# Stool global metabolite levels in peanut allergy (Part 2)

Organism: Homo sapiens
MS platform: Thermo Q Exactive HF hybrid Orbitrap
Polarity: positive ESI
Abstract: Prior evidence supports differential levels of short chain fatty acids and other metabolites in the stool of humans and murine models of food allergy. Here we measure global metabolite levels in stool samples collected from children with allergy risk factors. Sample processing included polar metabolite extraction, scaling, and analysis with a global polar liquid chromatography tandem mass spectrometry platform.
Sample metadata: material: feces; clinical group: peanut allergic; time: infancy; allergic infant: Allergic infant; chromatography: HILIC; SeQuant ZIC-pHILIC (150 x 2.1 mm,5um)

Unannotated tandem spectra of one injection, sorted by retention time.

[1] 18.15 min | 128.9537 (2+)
STRONG, above 15% of base peak: 62.9826 / 128.9536. WEAK, below 15%: 75.2419 / 75.2470 / 75.2740 / 75.2888 / 78.5499 / 85.9077 / 107.8729 / 121.7777.

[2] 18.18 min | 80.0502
STRONG, above 15% of base peak: 80.0502. WEAK, below 15%: 53.0395.

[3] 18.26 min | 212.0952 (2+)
STRONG, above 15% of base peak: 212.0952. WEAK, below 15%: 58.0660 / 59.0499 / 72.0817 / 88.0763 / 90.0920 / 123.0114.

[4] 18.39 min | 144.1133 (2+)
STRONG, above 15% of base peak: 71.0611. WEAK, below 15%: 54.0348 / 75.1943 / 78.4804 / 84.0815 / 144.1137.

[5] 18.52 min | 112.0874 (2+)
STRONG, above 15% of base peak: 95.0610 / 112.0873. WEAK, below 15%: 68.0504 / 83.0610.

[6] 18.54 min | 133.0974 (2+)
STRONG, above 15% of base peak: 70.0659 / 116.0710. WEAK, below 15%: 74.4334 / 77.4305 / 77.4549 / 107.8780.

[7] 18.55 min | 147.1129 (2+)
STRONG, above 15% of base peak: 70.0659 / 130.0863. WEAK, below 15%: 71.6181 / 77.8506 / 77.9406 / 78.0033 / 85.2337 / 86.3633 / 107.8793 / 153.7953.

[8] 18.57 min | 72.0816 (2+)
STRONG, above 15% of base peak: 72.0816. WEAK, below 15%: 66.2590 / 78.2947 / 81.8105.

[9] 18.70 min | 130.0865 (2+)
STRONG, above 15% of base peak: 70.0659 / 130.0864. WEAK, below 15%: 84.0814.

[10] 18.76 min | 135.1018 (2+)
STRONG, above 15% of base peak: 73.0656 / 75.2198 / 78.5021 / 78.5080 / 78.5258 / 78.5312 / 85.8168 / 89.8540 / 94.1825 / 132.5106.

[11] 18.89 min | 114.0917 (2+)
STRONG, above 15% of base peak: 114.0917. WEAK, below 15%: 68.0505 / 69.0707 / 71.0863 / 79.0550 / 81.9548 / 86.3555 / 96.0814 / 96.2144 / 97.0659.

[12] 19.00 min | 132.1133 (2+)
STRONG, above 15% of base peak: 72.0814 / 86.0969 / 98.0607 / 115.0869. WEAK, below 15%: 55.0553 / 75.2209 / 75.2436 / 78.5501 / 85.8523 / 94.2223.

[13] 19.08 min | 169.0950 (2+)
STRONG, above 15% of base peak: 134.0602 / 152.0702 / 169.0950. WEAK, below 15%: 72.2289 / 75.3387 / 78.6491 / 82.1771 / 82.1822 / 85.9595 / 128.9540.

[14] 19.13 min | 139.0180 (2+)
STRONG, above 15% of base peak: 56.9656 / 70.6907 / 77.9367 / 78.7370 / 78.8111 / 82.2749 / 96.2185 / 107.8714 / 154.7429 / 154.7569.

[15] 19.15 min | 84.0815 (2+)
STRONG, above 15% of base peak: 56.0504 / 84.0815. WEAK, below 15%: 55.0552 / 67.0550 / 69.3151 / 72.2332 / 75.3392 / 78.6640 / 82.1942 / 85.8785.

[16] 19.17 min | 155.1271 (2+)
STRONG, above 15% of base peak: 90.0952 / 137.1035. WEAK, below 15%: 60.0575 / 155.1275.

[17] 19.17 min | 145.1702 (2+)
STRONG, above 15% of base peak: 86.0970 / 145.1700. WEAK, below 15%: 60.0817 / 71.9642 / 72.0073 / 78.3176 / 78.3823 / 85.5956 / 94.0230 / 132.2621.

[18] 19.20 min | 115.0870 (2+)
STRONG, above 15% of base peak: 55.0551 / 70.0659 / 72.0814 / 98.0605 / 115.0868. WEAK, below 15%: 56.0140 / 72.0451 / 73.0404 / 77.9414 / 78.4744.

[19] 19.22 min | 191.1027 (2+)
STRONG, above 15% of base peak: 84.0815 / 130.0864 / 147.1127. WEAK, below 15%: 191.1026.

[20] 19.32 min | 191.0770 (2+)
STRONG, above 15% of base peak: 84.0814 / 130.0864 / 147.1128 / 191.0769. WEAK, below 15%: 56.0503 / 129.1023.

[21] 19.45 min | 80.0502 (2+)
STRONG, above 15% of base peak: 80.0502. WEAK, below 15%: 53.0395.

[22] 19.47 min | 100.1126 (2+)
STRONG, above 15% of base peak: 55.0551 / 83.0862 / 100.1129. WEAK, below 15%: 56.0503 / 72.3086 / 75.4208 / 75.4485 / 75.4642 / 78.6819 / 82.0658.

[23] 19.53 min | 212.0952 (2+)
STRONG, above 15% of base peak: 212.0952. WEAK, below 15%: 58.0660 / 59.0501 / 72.0815 / 88.0764 / 90.0920 / 123.0113 / 168.0690.

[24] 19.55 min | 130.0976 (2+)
STRONG, above 15% of base peak: 71.0612 / 84.0815.

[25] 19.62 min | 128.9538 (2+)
STRONG, above 15% of base peak: 62.9826 / 84.0814 / 128.9536. WEAK, below 15%: 64.1204 / 72.3223 / 75.4353 / 77.9462 / 82.1426 / 96.2301 / 107.8841.

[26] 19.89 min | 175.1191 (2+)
STRONG, above 15% of base peak: 60.0565 / 70.0659 / 116.0708 / 158.0925 / 175.1191. WEAK, below 15%: 130.0975.

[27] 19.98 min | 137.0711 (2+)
STRONG, above 15% of base peak: 94.0656 / 137.0710. WEAK, below 15%: 75.2963 / 75.3144 / 78.6258 / 82.1604 / 85.9389 / 92.0498 / 96.0448 / 110.0604.

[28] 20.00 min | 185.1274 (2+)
STRONG, above 15% of base peak: 64.0508 / 75.0764 / 122.0847 / 185.1273. WEAK, below 15%: 78.5391 / 138.1058 / 167.1031.

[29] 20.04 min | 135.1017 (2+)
STRONG, above 15% of base peak: 73.0654 / 78.4024 / 81.6989 / 107.8842 / 132.4664 / 154.5135. WEAK, below 15%: 72.0864 / 85.4592 / 89.8438 / 110.2382.

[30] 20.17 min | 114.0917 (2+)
STRONG, above 15% of base peak: 114.0917. WEAK, below 15%: 68.0504 / 69.0708 / 72.2241 / 78.6424 / 79.0549 / 86.0286 / 96.0813 / 96.2249 / 107.8817.

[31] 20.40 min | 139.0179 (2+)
STRONG, above 15% of base peak: 56.9657 / 72.2972 / 72.3298 / 75.4273 / 75.4597 / 78.7203 / 78.7748 / 90.0846 / 96.2220 / 154.8513.

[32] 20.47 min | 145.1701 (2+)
STRONG, above 15% of base peak: 86.0972 / 145.1700. WEAK, below 15%: 60.0817 / 69.0706 / 75.5112 / 78.8282 / 121.7879.

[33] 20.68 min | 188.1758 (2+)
STRONG, above 15% of base peak: 72.0815 / 100.0762 / 171.1493 / 188.1758. WEAK, below 15%: 58.0658 / 84.0816 / 112.1119 / 114.0916 / 117.1025.

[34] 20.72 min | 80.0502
STRONG, above 15% of base peak: 80.0502. WEAK, below 15%: 53.0395.

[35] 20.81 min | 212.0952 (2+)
STRONG, above 15% of base peak: 212.0950. WEAK, below 15%: 58.0660 / 59.0499 / 72.0815 / 88.0765 / 90.0919 / 123.0113 / 168.0694.

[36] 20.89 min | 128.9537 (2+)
STRONG, above 15% of base peak: 62.9826 / 128.9536. WEAK, below 15%: 72.1006 / 75.1998 / 75.2084 / 77.9493 / 78.5033 / 82.0293 / 86.3714 / 98.9585.

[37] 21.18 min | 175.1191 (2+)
STRONG, above 15% of base peak: 60.0565 / 70.0659 / 116.0708 / 175.1190. WEAK, below 15%: 72.0815 / 130.0977 / 158.0928.

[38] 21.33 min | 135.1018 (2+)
STRONG, above 15% of base peak: 66.3800 / 73.0657 / 75.1353 / 75.1530 / 78.4111 / 78.4312 / 78.4619 / 78.5213 / 121.7824 / 154.4465.

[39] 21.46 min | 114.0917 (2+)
STRONG, above 15% of base peak: 114.0917. WEAK, below 15%: 69.0706 / 74.9175 / 74.9226 / 78.2151 / 79.0547 / 81.7300 / 96.0813 / 97.0650 / 107.8758.

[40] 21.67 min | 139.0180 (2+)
STRONG, above 15% of base peak: 56.9656 / 70.6954 / 75.2154 / 85.7486 / 85.8211 / 107.8681 / 107.8761 / 121.7710 / 121.7886 / 154.4733.

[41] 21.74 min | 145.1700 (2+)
STRONG, above 15% of base peak: 86.0970. WEAK, below 15%: 60.0818 / 145.1696.

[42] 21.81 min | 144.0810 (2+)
STRONG, above 15% of base peak: 144.0809. WEAK, below 15%: 75.1916 / 91.0547 / 96.2242 / 107.8803 / 115.0548 / 117.0580 / 117.0702 / 154.4399 / 155.0605.

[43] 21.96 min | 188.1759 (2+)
STRONG, above 15% of base peak: 72.0815 / 100.0761 / 117.1024 / 171.1493 / 188.1757.

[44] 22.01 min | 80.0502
STRONG, above 15% of base peak: 80.0502. WEAK, below 15%: 53.0395.

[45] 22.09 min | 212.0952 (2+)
STRONG, above 15% of base peak: 212.0952. WEAK, below 15%: 58.0660 / 59.0499 / 72.0816 / 82.0487 / 88.0764 / 90.0919 / 123.0113 / 168.0694.

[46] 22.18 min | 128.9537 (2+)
STRONG, above 15% of base peak: 62.9826 / 128.9537. WEAK, below 15%: 75.1390 / 78.4371 / 78.4896 / 78.6727 / 86.3578 / 89.7472 / 96.2180 / 132.4478.

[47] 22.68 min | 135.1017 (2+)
STRONG, above 15% of base peak: 58.9301 / 72.1385 / 72.1810 / 73.0655 / 78.5120 / 78.5320 / 78.5453 / 82.0655 / 85.8373 / 154.5261.

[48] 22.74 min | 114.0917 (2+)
STRONG, above 15% of base peak: 114.0917. WEAK, below 15%: 69.0706 / 72.0818 / 72.1159 / 75.1535 / 79.0550 / 86.3573 / 96.0815 / 97.0654 / 107.8669.

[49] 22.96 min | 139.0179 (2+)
STRONG, above 15% of base peak: 56.9657 / 71.8432 / 71.8472 / 74.9336 / 74.9419 / 74.9912 / 78.2272 / 78.3018 / 132.2488 / 154.2813.

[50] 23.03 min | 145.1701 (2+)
STRONG, above 15% of base peak: 86.0971 / 145.1699. WEAK, below 15%: 60.0816 / 69.0707 / 86.0607.

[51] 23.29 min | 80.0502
STRONG, above 15% of base peak: 80.0502. WEAK, below 15%: 53.0394.

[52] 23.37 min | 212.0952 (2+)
STRONG, above 15% of base peak: 212.0952. WEAK, below 15%: 58.0660 / 59.0500 / 72.0816 / 88.0765 / 90.0920 / 123.0111 / 154.3728 / 168.0688.

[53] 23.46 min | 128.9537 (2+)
STRONG, above 15% of base peak: 62.9826 / 128.9536. WEAK, below 15%: 72.1783 / 72.2119 / 78.4989 / 78.5811 / 78.5946 / 82.0348 / 82.1141 / 82.1279.

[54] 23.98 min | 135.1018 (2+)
STRONG, above 15% of base peak: 72.2080 / 73.0655 / 75.2831 / 75.3153 / 78.5498 / 78.5928 / 82.1577 / 85.8482 / 85.9373 / 121.7772.

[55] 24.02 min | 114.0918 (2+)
STRONG, above 15% of base peak: 114.0917. WEAK, below 15%: 69.0707 / 72.1070 / 75.2072 / 75.2716 / 78.5122 / 79.0549 / 82.0393 / 96.0813 / 97.0653.

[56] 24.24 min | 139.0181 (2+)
STRONG, above 15% of base peak: 56.9658 / 72.1879 / 75.2436 / 75.2935 / 78.4710 / 78.6037 / 89.9592 / 100.4693 / 107.8691 / 154.4774.

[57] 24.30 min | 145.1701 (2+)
STRONG, above 15% of base peak: 86.0970. WEAK, below 15%: 60.0818 / 72.1761 / 72.1810 / 75.2850 / 78.5932 / 85.8997 / 145.1702.

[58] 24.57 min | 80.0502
STRONG, above 15% of base peak: 80.0502. WEAK, below 15%: 53.0395.

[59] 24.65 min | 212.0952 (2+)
STRONG, above 15% of base peak: 212.0952. WEAK, below 15%: 58.0660 / 70.0658 / 72.0815 / 88.0763 / 90.0919 / 123.0112 / 168.0688.

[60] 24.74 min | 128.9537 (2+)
STRONG, above 15% of base peak: 62.9826 / 128.9537. WEAK, below 15%: 61.9745 / 64.4092 / 75.3185 / 78.2420 / 78.5661 / 78.6320 / 82.1632 / 85.9381.
